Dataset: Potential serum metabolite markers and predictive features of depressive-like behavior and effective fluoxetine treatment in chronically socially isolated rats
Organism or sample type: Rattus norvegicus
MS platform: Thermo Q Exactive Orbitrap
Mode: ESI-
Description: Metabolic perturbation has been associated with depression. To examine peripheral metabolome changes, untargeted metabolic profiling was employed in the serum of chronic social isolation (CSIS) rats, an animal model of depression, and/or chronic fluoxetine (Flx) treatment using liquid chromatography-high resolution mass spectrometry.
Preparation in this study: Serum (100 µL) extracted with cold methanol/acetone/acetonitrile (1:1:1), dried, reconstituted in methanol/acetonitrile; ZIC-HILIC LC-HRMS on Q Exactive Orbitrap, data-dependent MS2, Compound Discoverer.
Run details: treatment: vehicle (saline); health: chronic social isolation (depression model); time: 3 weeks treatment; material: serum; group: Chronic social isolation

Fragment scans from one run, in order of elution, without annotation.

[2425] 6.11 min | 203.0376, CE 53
strong (>30%): 115.0220 203.0379
medium (5-30%): 91.9744 151.0018 159.9365

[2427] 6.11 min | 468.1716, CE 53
strong (>30%): 141.8212 152.0399 232.8478 344.0412

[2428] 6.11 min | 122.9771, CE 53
strong (>30%): 79.9578
medium (5-30%): 91.9757 94.9818 122.9774

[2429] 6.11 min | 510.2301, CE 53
strong (>30%): 71.9943 79.9578 117.9970 148.8758 184.9661 475.4599

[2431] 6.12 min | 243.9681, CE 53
strong (>30%): 91.9736 99.9268
medium (5-30%): 60.4001 63.5432 67.3852 72.5130 94.3579 144.6241 146.9238

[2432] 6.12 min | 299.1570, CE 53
strong (>30%): 51.4548 63.4203 77.8462 97.3391 105.2451 142.4226 185.5369 189.3742

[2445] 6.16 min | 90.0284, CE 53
strong (>30%): 90.0285
weak (<5%): 50.0774 51.1928 51.2905 79.2686

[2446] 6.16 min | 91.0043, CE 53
strong (>30%): 62.5060 64.5594 68.4427 75.3174 76.3077 84.4060

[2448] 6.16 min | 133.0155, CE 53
strong (>30%): 71.0138 115.0049
medium (5-30%): 65.9547 72.9933 133.0160

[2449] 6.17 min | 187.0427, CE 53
strong (>30%): 115.0222 187.0432
medium (5-30%): 59.6440 68.3989 177.0951

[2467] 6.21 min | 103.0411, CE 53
strong (>30%): 57.0343 59.0137 103.0413
medium (5-30%): 65.9918

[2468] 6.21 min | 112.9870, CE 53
strong (>30%): 68.9958
medium (5-30%): 54.0782 69.0346 91.9759
